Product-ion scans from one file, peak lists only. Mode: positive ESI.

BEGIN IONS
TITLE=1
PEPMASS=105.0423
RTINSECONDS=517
60.0815 100
58.0658 8
61.0848 4
59.0734 2
END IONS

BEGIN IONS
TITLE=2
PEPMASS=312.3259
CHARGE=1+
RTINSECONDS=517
312.3249 100
88.0765 33
57.0705 8
71.0860 4
256.2643 4
71.0495 3
85.1016 2
60.0815 1
104.1076 1
70.0657 1
69.0704 1
83.0858 1
78.0786 1
55.0548 1
END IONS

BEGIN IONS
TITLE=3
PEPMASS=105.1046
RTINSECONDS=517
60.0815 100
58.0659 8
61.0847 7
59.0735 3
END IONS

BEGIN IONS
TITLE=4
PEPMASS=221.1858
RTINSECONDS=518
104.1076 100
163.0751 4
105.1104 2
END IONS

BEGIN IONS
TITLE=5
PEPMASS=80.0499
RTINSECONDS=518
80.0497 100
53.0395 1
END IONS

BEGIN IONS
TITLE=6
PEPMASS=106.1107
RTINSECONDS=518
61.0848 100
60.0815 80
106.1121 76
59.0691 9
58.0659 6
END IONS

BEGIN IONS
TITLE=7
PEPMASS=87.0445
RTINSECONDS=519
71.0737 100
87.0446 87
56.0499 11
72.0767 6
70.0656 5
58.0659 4
END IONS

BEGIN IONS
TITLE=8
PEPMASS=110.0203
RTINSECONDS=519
87.0045 100
77.9993 73
81.0532 8
67.0549 7
110.0200 5
82.0653 4
93.0700 4
81.0696 3
63.8862 3
END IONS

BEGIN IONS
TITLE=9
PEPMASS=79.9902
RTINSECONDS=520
53.0394 100
END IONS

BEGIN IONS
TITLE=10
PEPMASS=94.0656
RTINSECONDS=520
94.0658 100
67.0549 1
79.0421 1
END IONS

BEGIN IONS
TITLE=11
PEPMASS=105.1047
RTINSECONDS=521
60.0815 100
58.0659 8
61.0848 8
59.0735 3
END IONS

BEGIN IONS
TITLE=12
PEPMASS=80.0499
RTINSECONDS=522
80.0497 100
53.0394 2
END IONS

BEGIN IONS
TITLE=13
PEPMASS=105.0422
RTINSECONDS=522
60.0815 100
58.0658 8
61.0849 4
END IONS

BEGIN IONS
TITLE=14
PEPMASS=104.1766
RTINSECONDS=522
60.0815 100
58.0658 8
END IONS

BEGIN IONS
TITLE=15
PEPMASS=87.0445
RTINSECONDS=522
71.0737 100
87.0447 91
56.0500 11
72.0768 6
70.0657 5
58.0659 4
60.0814 2
END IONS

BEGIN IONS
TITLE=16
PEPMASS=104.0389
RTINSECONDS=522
60.0814 100
58.0658 8
END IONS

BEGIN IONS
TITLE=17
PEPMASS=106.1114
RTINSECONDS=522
61.0848 100
60.0815 77
106.1121 72
59.0691 8
58.0659 7
END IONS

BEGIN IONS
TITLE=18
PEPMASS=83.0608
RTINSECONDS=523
83.0607 100
56.0500 22
55.0548 4
65.0661 1
53.9683 1
END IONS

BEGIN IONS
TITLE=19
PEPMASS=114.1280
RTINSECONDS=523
86.0722 100
114.1280 81
72.0446 13
83.0858 13
104.0825 11
END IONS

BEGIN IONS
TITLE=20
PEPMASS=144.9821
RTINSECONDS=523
87.0447 100
121.9665 17
60.0815 6
62.9295 4
103.9561 3
144.9814 3
END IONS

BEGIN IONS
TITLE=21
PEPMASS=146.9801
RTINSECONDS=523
87.0447 100
88.0480 7
60.0815 6
123.9645 5
END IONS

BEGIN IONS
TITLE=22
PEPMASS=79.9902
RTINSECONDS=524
53.0394 100
END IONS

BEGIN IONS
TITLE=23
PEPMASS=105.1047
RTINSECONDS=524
60.0815 100
58.0658 8
61.0849 7
59.0735 3
END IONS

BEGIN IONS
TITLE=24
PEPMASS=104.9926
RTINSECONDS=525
60.0815 100
58.0659 7
61.0848 4
END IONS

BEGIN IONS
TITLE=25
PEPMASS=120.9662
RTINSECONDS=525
102.0916 100
103.0956 6
59.0737 3
60.0812 3
58.0656 2
END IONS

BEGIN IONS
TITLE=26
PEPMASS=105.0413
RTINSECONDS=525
60.0815 100
58.0659 8
61.0848 3
77.0273 3
53.0071 2
END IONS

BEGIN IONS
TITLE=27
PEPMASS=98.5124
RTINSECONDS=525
56.9655 100
82.0653 14
70.0657 12
50.0143 10
END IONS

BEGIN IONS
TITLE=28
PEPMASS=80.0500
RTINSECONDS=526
80.0497 100
53.0394 1
END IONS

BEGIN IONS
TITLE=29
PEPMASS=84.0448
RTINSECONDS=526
84.0453 100
56.0500 21
55.0548 2
67.0543 1
END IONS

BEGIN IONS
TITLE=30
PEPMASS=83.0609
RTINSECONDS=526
83.0606 100
56.0499 50
55.0548 12
END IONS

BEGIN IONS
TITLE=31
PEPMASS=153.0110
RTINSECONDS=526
70.9586 100
88.0044 92
111.9692 72
111.9843 63
89.0027 62
111.0201 39
78.9997 37
112.9666 37
70.9425 36
112.0175 33
71.9408 33
115.9637 29
79.9972 28
117.9597 18
END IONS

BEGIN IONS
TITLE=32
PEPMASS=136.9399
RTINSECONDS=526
119.0359 100
110.0350 95
94.0404 71
126.9724 43
END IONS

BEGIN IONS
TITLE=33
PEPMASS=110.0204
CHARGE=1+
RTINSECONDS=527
77.9994 100
87.0046 65
88.0046 21
78.9991 7
72.9374 4
68.9940 3
77.0019 2
END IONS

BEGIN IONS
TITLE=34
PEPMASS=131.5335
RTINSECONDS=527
88.0047 100
78.9992 49
115.9641 36
89.0019 19
79.9975 8
97.0097 8
111.0203 7
86.0970 6
117.9601 5
100.0143 4
69.9946 3
91.0094 3
112.0178 3
116.9719 2
END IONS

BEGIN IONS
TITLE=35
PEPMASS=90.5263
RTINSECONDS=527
72.0812 100
70.0657 9
73.0113 7
END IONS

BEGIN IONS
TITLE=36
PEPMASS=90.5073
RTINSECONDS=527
72.0813 100
72.0452 10
END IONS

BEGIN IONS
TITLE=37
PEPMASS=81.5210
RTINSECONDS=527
79.0554 100
54.0347 49
56.9656 37
53.0394 36
57.9440 23
57.9043 18
END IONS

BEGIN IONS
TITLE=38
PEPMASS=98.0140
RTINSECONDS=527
56.9655 100
59.4772 14
END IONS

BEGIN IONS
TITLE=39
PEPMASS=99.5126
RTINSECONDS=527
72.0446 100
56.9656 99
57.9355 95
56.0500 77
72.0814 72
END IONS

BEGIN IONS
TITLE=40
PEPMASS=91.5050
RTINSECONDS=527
62.3595 100
END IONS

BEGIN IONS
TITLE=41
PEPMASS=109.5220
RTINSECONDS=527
77.9994 100
87.0046 66
77.0019 7
86.0069 5
68.9939 3
72.9377 3
END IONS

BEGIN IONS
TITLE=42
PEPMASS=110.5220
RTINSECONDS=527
77.9994 100
87.0046 64
88.0046 30
78.9992 12
68.9939 4
72.9377 3
END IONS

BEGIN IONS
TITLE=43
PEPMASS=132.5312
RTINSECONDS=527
89.0021 100
88.0045 89
79.9974 40
78.9999 37
115.9640 32
117.9601 32
86.0970 27
112.0178 12
97.0097 12
90.0010 11
100.0143 10
91.0085 7
98.0071 7
101.0117 7
END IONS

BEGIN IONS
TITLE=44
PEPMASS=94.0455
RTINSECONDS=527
71.0295 100
62.0242 73
82.0143 9
72.0283 6
63.0230 6
80.0351 3
53.0191 2
END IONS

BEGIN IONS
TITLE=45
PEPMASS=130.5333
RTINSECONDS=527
84.0446 100
88.0047 91
78.9992 28
115.9641 23
97.0098 8
111.0207 8
85.0484 4
68.9528 3
116.9719 3
77.9994 3
87.0046 2
END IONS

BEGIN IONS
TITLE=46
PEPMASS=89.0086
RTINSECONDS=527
72.0449 100
72.0816 21
70.0657 7
END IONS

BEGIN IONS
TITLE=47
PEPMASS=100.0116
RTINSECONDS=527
55.0548 100
72.0452 83
55.0184 63
60.0450 61
58.0659 56
83.0135 52
59.0613 50
72.0814 49
58.0294 45
END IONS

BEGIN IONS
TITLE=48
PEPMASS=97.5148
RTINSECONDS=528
56.9657 100
70.0657 27
69.0451 19
END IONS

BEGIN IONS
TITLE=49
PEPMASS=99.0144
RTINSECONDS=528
56.9656 100
END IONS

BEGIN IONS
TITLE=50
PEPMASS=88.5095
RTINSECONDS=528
72.0452 100
70.0657 8
72.0814 4
71.0493 2
55.0548 2
END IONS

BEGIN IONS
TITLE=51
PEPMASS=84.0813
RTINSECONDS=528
56.0500 100
84.0817 92
55.0548 8
END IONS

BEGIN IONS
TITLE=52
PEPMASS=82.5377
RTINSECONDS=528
55.0548 100
65.5995 50
62.3194 43
END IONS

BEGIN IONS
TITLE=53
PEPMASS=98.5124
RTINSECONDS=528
56.9656 100
70.0657 25
76.0198 23
END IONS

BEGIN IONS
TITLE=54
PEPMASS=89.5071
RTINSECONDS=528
72.0452 100
72.0814 39
73.0482 3
87.0046 2
77.9995 2
71.9456 2
70.0657 2
END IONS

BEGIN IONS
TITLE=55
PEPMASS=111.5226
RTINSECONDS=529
88.0046 100
78.9992 42
89.0019 30
79.9972 13
97.0098 6
77.9993 5
91.0063 5
87.0044 4
98.0081 2
END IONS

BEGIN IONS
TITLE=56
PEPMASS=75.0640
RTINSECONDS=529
74.0604 100
75.0639 8
74.0966 1
END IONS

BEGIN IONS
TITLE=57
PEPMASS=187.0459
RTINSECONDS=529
164.0294 100
146.0196 69
187.0470 14
145.9898 14
159.0703 12
141.0133 10
164.9854 8
104.9925 7
123.0027 6
163.0194 6
113.9635 4
163.0395 3
140.0707 3
72.9378 3
END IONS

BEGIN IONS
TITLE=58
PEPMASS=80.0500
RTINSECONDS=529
80.0497 100
53.0394 1
END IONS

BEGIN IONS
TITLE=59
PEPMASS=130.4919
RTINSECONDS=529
84.0453 100
88.0046 31
115.9639 8
78.9991 7
85.0483 4
68.9528 3
97.0098 3
111.0203 2
END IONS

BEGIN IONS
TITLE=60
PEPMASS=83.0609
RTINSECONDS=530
83.0609 100
56.0499 82
55.0548 39
END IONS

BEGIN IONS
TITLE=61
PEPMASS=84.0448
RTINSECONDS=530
84.0453 100
56.0499 19
55.0548 3
END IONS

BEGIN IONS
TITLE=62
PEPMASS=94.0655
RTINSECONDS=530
71.0294 100
94.0659 88
62.0246 63
82.0143 7
72.0282 6
63.0234 4
80.0351 3
END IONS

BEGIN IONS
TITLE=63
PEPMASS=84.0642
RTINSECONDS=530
56.0500 100
55.0548 12
END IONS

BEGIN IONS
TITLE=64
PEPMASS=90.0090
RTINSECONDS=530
72.0452 100
72.0813 54
73.0481 4
87.0046 3
77.9994 3
70.0657 3
END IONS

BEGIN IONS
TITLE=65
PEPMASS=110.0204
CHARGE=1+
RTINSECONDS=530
77.9994 100
87.0046 71
88.0046 13
78.9998 5
72.9374 3
77.0019 3
86.0070 2
END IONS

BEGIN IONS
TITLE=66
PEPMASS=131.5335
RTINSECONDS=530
88.0045 100
78.9998 33
86.0969 32
115.9639 31
89.0020 16
85.0484 11
111.0203 8
97.0097 7
79.9975 5
84.0453 5
117.9601 4
100.0143 4
116.9719 3
98.0081 3
END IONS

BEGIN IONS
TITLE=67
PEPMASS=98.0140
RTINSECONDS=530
56.9656 100
70.0657 15
87.0046 15
63.0691 8
END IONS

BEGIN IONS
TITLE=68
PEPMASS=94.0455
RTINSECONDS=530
71.0300 100
62.0246 67
72.0287 7
82.0141 7
63.0234 5
67.0549 3
80.0349 2
83.0387 2
END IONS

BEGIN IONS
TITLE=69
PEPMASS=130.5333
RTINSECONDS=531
84.0453 100
88.0046 32
78.9991 10
115.9639 8
85.0482 5
68.9528 4
97.0097 3
111.0203 2
56.0500 2
END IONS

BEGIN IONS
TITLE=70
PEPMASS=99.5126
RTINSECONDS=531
72.0451 100
71.0500 96
80.9741 89
81.0704 86
82.0661 69
83.0135 60
56.0500 57
55.0548 52
57.0455 44
END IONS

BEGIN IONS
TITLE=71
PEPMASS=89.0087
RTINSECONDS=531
72.0452 100
72.0813 16
70.0657 5
77.9995 3
87.0046 2
END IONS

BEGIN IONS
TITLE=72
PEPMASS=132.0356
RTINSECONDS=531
88.0045 100
86.0968 54
89.0028 46
78.9997 40
115.9638 28
79.9971 17
117.9595 15
111.0203 8
100.0143 7
97.0097 5
98.0071 4
85.0484 3
87.0438 3
END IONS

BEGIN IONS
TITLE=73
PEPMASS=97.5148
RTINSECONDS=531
56.9656 100
69.0451 19
70.0657 18
77.9995 12
END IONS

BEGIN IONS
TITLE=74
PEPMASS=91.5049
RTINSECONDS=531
73.0851 100
65.0390 70
50.9534 30
END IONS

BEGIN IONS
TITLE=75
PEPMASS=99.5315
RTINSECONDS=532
81.0704 100
72.0446 93
71.0500 67
55.0548 65
82.0294 62
57.0455 61
72.0814 59
END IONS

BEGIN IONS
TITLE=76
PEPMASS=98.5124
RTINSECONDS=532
56.9656 100
80.9741 19
77.9507 14
63.0208 14
END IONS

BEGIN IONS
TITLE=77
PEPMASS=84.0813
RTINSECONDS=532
56.0500 100
84.0809 95
55.0548 8
67.0549 3
57.0339 3
END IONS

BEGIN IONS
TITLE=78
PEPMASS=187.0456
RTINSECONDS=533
164.0297 100
146.0198 88
123.0029 9
141.0135 9
163.0173 8
145.9907 7
159.0706 6
187.0470 6
104.9925 6
122.0187 3
165.0342 3
181.0278 2
164.9834 2
END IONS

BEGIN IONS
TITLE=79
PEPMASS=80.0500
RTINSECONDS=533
80.0497 100
53.0394 1
END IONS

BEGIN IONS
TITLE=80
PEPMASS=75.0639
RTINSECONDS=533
74.0604 100
75.0639 8
74.0966 1
END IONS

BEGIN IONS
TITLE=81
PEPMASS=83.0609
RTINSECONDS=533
83.0605 100
56.0504 80
55.0552 32
60.9793 18
END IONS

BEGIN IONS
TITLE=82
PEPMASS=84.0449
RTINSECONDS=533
84.0453 100
56.0499 20
END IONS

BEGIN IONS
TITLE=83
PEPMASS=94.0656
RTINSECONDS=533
94.0658 100
71.0294 81
62.0246 49
72.0281 5
82.0141 5
63.0234 4
67.0549 2
80.0350 2
END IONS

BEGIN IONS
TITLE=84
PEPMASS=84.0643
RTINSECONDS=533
56.0500 100
55.0548 13
67.0549 3
57.0339 3
END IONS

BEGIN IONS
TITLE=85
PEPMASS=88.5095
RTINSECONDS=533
72.0452 100
70.0657 4
72.0814 2
END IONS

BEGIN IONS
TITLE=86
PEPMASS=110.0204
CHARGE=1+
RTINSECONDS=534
77.9994 100
87.0046 65
88.0045 10
78.9998 4
72.9375 3
68.9937 3
77.0019 2
END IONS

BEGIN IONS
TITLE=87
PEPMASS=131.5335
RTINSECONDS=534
88.0047 100
86.0971 45
78.9992 26
115.9640 24
89.0021 19
85.0485 10
97.0097 9
68.9528 8
111.0203 7
79.9967 5
91.0094 5
117.9601 4
100.0143 4
90.9042 4
END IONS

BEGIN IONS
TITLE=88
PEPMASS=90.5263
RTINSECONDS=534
72.0814 100
72.0453 17
73.0482 10
77.9995 4
73.0844 4
70.0657 4
87.0046 3
72.9377 2
END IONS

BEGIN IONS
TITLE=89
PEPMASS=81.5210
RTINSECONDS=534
79.0550 100
54.0343 28
53.0394 28
56.9656 11
65.0390 5
59.0730 4
66.0467 3
END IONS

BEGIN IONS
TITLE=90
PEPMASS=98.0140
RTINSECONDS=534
56.9656 100
80.9741 13
END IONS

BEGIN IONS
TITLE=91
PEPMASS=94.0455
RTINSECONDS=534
71.0300 100
62.0246 65
72.0287 7
82.0141 7
63.0235 5
80.0352 3
67.0549 3
END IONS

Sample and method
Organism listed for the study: Rattus norvegicus
Acquired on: Thermo Q Exactive HF-X Orbitrap
Method: positive ion mode, reversed phase HSS T3
This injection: material: Rat H9C2 cell line; chromatography: Reversed phase; ACQUITY UPLC HSS T3 (100 x 2.1mm,1.8um)
Dataset: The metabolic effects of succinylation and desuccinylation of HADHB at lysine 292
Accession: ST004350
